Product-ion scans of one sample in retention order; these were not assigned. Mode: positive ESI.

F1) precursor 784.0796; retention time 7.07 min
184.073	100
185.075	4
759.574	3
760.589	6
781.553	4
782.573	4

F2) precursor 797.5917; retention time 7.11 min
184.073	63
185.076	5
625.516	10
749.510	14
786.599	100
787.605	13

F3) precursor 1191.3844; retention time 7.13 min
184.073	11
639.631	5
749.506	7
750.508	5
786.599	100
787.604	51
788.586	4
788.608	8
808.582	70
809.581	57
810.591	48
811.599	5
1191.382	72

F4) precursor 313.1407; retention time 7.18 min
91.056	75
121.023	4
149.023	100
205.087	23
212.133	4
239.071	8
296.214	3
313.145	32

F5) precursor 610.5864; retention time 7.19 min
59.063	14
262.224	3
264.268	2
283.264	6
313.272	7
314.279	10
315.278	7
335.258	4
336.261	8
337.269	8
575.494	25
592.563	2
593.504	14
610.586	100

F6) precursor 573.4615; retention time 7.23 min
59.064	5
127.111	5
327.253	24
328.256	29
355.285	23
356.288	36
383.317	20
384.319	47
411.346	30
412.351	100

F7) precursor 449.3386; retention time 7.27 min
59.063	42
431.408	4
449.343	100

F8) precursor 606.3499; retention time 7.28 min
215.143	16
216.146	14
223.051	40
224.055	22
271.206	34
272.209	43
279.115	100
280.118	87
297.125	17
298.128	16
335.177	60
336.181	88
494.194	20
550.257	35

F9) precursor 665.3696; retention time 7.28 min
159.080	9
215.140	19
259.073	11
271.203	12
335.179	12
511.193	12
550.495	8
567.256	40
567.278	15
605.311	17
605.333	9
623.324	100
648.536	8
665.364	27

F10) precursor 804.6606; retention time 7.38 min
184.073	14
746.606	100

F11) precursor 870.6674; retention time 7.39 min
184.073	10
812.615	100
870.659	33

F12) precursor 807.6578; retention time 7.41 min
184.073	7
579.534	5
624.568	53
720.564	6
748.560	100

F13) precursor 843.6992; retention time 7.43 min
184.073	18
785.652	100
843.698	18

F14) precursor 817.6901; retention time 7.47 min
184.072	26
634.605	3
758.583	5
758.610	4
759.637	100

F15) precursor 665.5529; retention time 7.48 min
59.063	100
219.174	27
245.093	15
301.158	14
321.204	9
483.354	12
548.529	23
548.551	24
553.330	30
566.566	30
605.453	16
630.522	20
630.558	27
648.553	13

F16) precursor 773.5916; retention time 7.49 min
184.073	76
185.076	10
601.523	3
631.567	7
632.568	100
725.508	6
762.602	38

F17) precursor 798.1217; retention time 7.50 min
184.074	100
185.077	14
601.515	5
725.513	12
762.602	61
763.603	7
774.575	15
784.580	80
785.586	24
785.643	11
786.589	5
788.616	30
789.625	13
790.621	7

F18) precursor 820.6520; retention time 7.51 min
184.073	15
762.600	100

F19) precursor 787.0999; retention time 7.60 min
125.000	3
184.073	100
185.076	8
762.598	8
763.600	6
784.582	11
785.582	9
787.096	6

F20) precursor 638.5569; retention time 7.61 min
337.273	14
338.278	21
339.285	33
340.291	26
341.297	20
603.525	94
621.304	5
621.537	26
638.563	100

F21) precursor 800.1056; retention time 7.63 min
125.002	3
184.073	100
751.526	3
752.529	4
781.662	3
788.618	26
789.622	22
800.107	12

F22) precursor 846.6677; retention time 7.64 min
184.073	12
788.616	100
846.655	38

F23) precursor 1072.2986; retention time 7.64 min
281.048	6
341.023	8
355.069	20
371.101	21
371.121	4
429.093	17
445.123	23
503.116	7
664.459	7
788.612	16
1037.225	4
1037.255	5
1037.287	14
1072.297	100

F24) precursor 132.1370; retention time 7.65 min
58.069	10
74.062	6
86.098	65
90.092	3
100.114	3
114.130	7
115.080	2
115.089	5
115.137	5
132.139	100

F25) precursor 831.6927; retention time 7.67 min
184.073	24
773.651	12
831.693	100

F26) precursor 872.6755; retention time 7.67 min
184.073	24
687.630	7
731.602	3
813.565	5
814.633	100

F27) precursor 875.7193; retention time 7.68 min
184.073	13
788.613	100
817.630	4

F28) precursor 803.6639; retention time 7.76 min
184.074	16
413.266	6
612.564	2
736.554	1
736.575	1
737.575	1
745.603	1
773.661	2
784.571	2
785.591	1
785.644	2
795.632	7
796.633	5
803.659	100

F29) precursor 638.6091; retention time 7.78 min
283.263	11
311.292	12
337.266	2
340.296	2
364.300	1
365.294	1
449.367	1
589.568	2
603.493	2
603.529	10
620.601	2
621.305	4
621.533	5
638.605	100

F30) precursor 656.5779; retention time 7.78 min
74.098	20
252.991	8
281.018	13
309.048	30
337.078	5
549.293	7
574.515	5
579.335	14
591.372	82
609.391	10
621.427	21
639.411	6
639.439	11
656.579	100

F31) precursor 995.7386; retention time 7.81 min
413.265	40
605.474	100
795.629	5
807.633	7
809.585	8
814.621	5
821.650	84
822.668	8
836.611	10
837.608	4
837.645	6
935.527	5
935.612	5
995.725	94

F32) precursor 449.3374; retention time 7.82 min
59.063	68
410.309	5
419.311	21
449.340	100

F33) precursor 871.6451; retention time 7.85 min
184.073	16
688.568	3
777.607	4
784.560	3
788.606	6
812.565	4
813.596	3
813.685	100
871.636	65

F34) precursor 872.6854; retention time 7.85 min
184.072	21
813.569	4
814.628	100

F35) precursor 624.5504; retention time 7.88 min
59.065	8
323.271	8
327.285	41
337.271	62
548.516	5
575.555	8
589.522	100
589.559	8
607.535	25
607.631	11

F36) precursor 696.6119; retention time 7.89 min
88.114	17
579.544	10
581.546	100
679.456	7
696.610	95

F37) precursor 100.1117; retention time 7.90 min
53.006	5
53.042	8
55.057	92
58.069	6
59.064	9
83.087	86
100.114	100

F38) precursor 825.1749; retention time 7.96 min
184.074	69
185.076	6
579.536	5
652.607	8
653.598	10
653.626	6
766.559	10
776.592	30
777.594	25
813.679	100
814.688	98
815.693	5
819.651	10
825.173	34

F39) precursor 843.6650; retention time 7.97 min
125.001	1
184.073	17
185.077	2
657.512	7
756.585	1
777.624	1
784.600	1
785.593	17
785.643	12
786.598	3
787.560	1
787.604	18
835.686	4
843.674	100

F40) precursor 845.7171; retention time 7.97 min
184.073	17
787.591	3
787.668	100
845.719	16

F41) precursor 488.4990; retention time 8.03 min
88.114	4
89.061	9
107.071	38
275.253	4
275.261	3
289.272	22
303.290	10
453.404	3
471.307	5
471.334	11
471.402	3
471.462	4
471.483	20
488.504	100

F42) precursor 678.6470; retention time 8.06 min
155.143	4
261.221	9
317.248	3
379.285	4
381.301	5
383.316	77
461.362	22
489.394	100
517.426	20
643.529	7
661.541	17
678.643	3

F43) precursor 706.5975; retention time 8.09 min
59.062	4
184.072	10
629.532	2
629.573	1
629.607	6
647.534	1
647.573	1
647.628	3
689.581	1
706.596	100

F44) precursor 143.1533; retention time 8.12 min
59.063	12
60.048	5
69.070	1
84.083	10
101.109	19
102.093	11
125.099	1
143.155	100

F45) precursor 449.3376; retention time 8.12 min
59.063	87
419.338	5
428.815	8
449.334	100

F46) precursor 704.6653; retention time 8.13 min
59.063	10
84.044	1
125.002	2
184.072	29
185.073	6
313.278	2
409.338	2
589.540	2
628.604	2
644.561	2
686.557	3
704.667	100

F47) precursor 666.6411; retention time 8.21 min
59.064	4
341.306	4
342.308	8
343.310	4
364.295	6
365.298	4
369.298	7
463.376	7
505.429	6
630.608	3
631.560	20
648.629	26
649.562	11
666.642	100

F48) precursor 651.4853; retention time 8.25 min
59.063	3
261.113	2
349.325	2
634.620	2
651.484	100

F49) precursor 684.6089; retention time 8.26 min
74.098	27
165.084	1
667.412	2
684.613	100

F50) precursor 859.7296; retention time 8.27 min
184.072	18
801.681	100
859.733	18

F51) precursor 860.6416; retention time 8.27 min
184.073	16
801.688	11
802.684	100
860.634	30

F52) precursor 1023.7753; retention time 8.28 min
413.264	32
633.506	100
835.671	9
1023.779	43

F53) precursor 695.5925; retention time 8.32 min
59.064	34
580.537	12
695.591	100

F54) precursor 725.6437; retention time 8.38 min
59.063	3
88.113	15
89.115	2
100.114	2
325.210	2
335.132	1
542.495	7
553.332	2
581.376	2
619.509	2
666.475	9
666.505	2
708.598	1
725.637	100

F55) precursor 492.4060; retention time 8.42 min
101.105	3
102.128	100
149.023	4
251.046	7
251.060	4
307.112	14
363.174	37
419.236	19
475.292	40
492.409	96

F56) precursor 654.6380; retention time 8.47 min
264.263	2
283.257	2
355.285	39
381.295	2
383.312	3
411.344	5
437.355	2
439.380	3
465.392	41
467.412	6
493.427	30
636.595	2
636.634	8
654.635	100

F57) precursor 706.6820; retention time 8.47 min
59.063	19
261.220	10
317.246	4
409.331	6
411.346	90
463.384	3
489.394	76
517.424	94
545.454	5
630.616	7
671.562	9
689.567	21
706.674	100

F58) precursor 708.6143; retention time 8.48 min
59.063	21
261.223	14
411.344	38
412.350	89
413.353	82
489.387	22
490.397	80
491.401	95
518.432	55
519.433	100
631.616	48
673.569	38
691.559	25
691.595	30

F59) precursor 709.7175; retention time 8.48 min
59.067	1
88.113	23
236.237	4
413.350	2
414.363	1
491.385	1
491.408	1
492.406	3
519.433	2
520.432	2
586.593	1
604.601	18
622.608	8
709.715	100

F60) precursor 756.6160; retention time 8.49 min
184.071	5
261.218	3
459.336	3
461.364	24
463.379	4
495.446	2
573.481	5
595.465	9
696.524	2
697.482	7
721.571	3
721.640	2
739.586	9
756.607	100

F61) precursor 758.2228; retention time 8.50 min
147.065	2
184.072	5
207.031	1
221.083	3
266.999	1
281.050	17
295.100	1
326.970	1
341.017	8
355.069	5
415.034	6
429.089	9
503.106	11
758.221	100

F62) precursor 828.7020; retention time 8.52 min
140.068	5
184.073	81
185.075	12
645.478	6
656.615	4
687.628	100
770.607	5
799.139	4
810.680	5
810.701	6
815.687	10
816.701	16
817.707	22
818.709	14

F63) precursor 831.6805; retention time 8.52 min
184.073	14
642.614	3
654.624	3
758.548	3
764.587	2
766.601	3
773.644	3
778.597	4
779.611	4
780.610	2
823.659	5
824.666	15
825.680	23
831.686	100

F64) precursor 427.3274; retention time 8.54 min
86.093	2
104.106	2
118.923	1
162.946	13
165.090	2
184.070	4
185.117	3
222.024	5
264.270	7
410.214	2
410.417	2
418.321	28
418.344	5
427.326	100

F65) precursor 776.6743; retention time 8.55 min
88.077	1
88.113	15
184.073	5
591.352	1
716.462	1
741.578	1
776.663	100

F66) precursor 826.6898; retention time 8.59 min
184.073	28
646.644	5
654.614	12
767.605	6
778.606	24
808.702	10
815.697	100
816.700	8

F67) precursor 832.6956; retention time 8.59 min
184.072	6
517.420	3
519.437	18
521.456	3
533.420	4
535.436	18
537.440	3
615.494	27
649.509	8
773.510	9
815.672	18
825.688	2
826.685	3
832.693	100

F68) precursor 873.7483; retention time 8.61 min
184.073	14
786.601	8
815.695	100

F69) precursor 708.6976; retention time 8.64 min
59.063	8
411.343	5
412.347	7
413.363	6
462.364	5
463.366	3
490.399	6
491.396	5
519.431	4
547.472	7
593.561	4
663.447	4
691.596	6
708.693	100

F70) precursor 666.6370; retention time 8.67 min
252.266	7
264.267	25
282.279	4
311.295	4
384.376	7
551.511	5
618.622	9
630.618	25
631.569	4
648.622	100
666.639	37

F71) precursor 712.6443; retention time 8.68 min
74.098	22
712.641	100

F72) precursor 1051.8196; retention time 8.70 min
413.265	29
661.534	100
1051.812	55

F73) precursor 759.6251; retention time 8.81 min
184.073	46
185.076	5
437.361	2
438.364	2
461.363	4
462.366	7
463.380	5
464.383	6
520.439	2
597.483	2
598.489	7
713.565	2
742.608	10
759.630	100

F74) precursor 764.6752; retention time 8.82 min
74.099	19
100.113	1
184.074	1
579.534	3
764.674	100

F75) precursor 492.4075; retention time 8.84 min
102.128	100
307.117	6
363.170	15
419.237	16
475.301	28
492.408	97

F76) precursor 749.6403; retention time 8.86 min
59.064	21
264.267	4
614.622	1
632.633	21
650.644	6
749.638	100

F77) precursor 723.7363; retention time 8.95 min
59.063	11
74.098	12
88.113	7
264.271	10
425.363	9
426.366	14
439.373	6
506.426	8
520.444	7
608.567	9
632.636	43
650.640	19
706.609	6
723.733	100

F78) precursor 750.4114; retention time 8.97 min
88.113	3
617.181	3
709.381	100
750.409	20

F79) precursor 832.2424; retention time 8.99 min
88.113	24
89.116	4
184.072	7
221.084	4
281.050	7
341.017	3
355.069	22
415.044	2
429.091	3
503.106	3
649.521	2
691.647	3
773.509	3
832.237	100

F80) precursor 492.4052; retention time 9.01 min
102.129	100
307.105	6
363.167	9
419.216	3
419.237	4
475.300	12
492.406	52

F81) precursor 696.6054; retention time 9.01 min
293.211	6
311.223	5
369.351	45
397.330	4
423.344	5
439.377	24
451.377	5
479.409	12
507.442	6
577.521	4
581.540	20
661.611	4
678.669	9
696.614	100

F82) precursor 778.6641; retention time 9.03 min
88.113	5
193.016	2
221.048	10
237.043	2
461.295	3
473.329	15
489.323	2
491.337	2
725.605	5
743.624	44
761.608	2
761.638	4
765.609	2
778.660	100

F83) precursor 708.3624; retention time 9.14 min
88.112	12
184.072	12
369.345	19
370.360	42
371.355	18
409.343	8
411.346	100
463.374	12
491.412	79
519.436	80
547.462	15
667.240	36
673.567	22
673.608	10

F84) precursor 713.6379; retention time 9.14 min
412.350	17
413.353	21
414.355	13
466.399	5
467.400	9
468.403	6
494.430	6
495.431	13
496.433	13
523.462	11
524.465	14
551.497	5
552.497	9
713.638	100

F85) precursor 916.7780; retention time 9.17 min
599.503	31
601.519	43
603.536	5
815.702	5
821.467	9
829.700	7
851.523	5
863.755	4
881.759	100
899.771	9

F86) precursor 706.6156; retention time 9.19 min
184.073	11
303.232	5
367.333	9
369.352	100
641.622	3
671.578	32
680.619	6
706.610	33

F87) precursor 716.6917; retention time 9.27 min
59.064	21
88.113	3
516.383	1
522.445	2
575.512	5
575.532	1
601.517	11
609.266	1
681.473	1
716.690	100

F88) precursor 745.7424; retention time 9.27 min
88.078	4
88.113	48
184.073	3
261.222	4
463.380	6
465.393	7
467.408	5
527.484	7
545.493	5
583.511	3
601.523	29
604.544	5
727.621	13
745.743	100

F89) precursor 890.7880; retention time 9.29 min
573.488	18
576.509	10
577.515	37
591.497	14
592.502	9
593.505	13
599.502	19
601.516	10
603.538	10
616.502	17
617.505	24
837.730	10
855.745	100
873.747	33

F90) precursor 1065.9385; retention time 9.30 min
261.146	17
282.283	8
391.286	74
391.307	27
640.616	21
641.575	9
767.613	100
768.605	12
793.613	50
793.652	21
794.612	28
817.662	11
1048.866	15
1065.943	14

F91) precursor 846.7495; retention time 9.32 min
74.098	4
75.101	1
100.113	1
101.109	1
102.128	17
184.072	4
221.079	1
661.612	2
758.564	2
759.571	13
788.613	1
846.744	100

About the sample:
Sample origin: Homo sapiens
Study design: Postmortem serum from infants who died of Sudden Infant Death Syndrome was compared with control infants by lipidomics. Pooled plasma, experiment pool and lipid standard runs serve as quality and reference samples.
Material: postmortem serum
Method: positive mode
Clinical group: control (non-SIDS death)
Study: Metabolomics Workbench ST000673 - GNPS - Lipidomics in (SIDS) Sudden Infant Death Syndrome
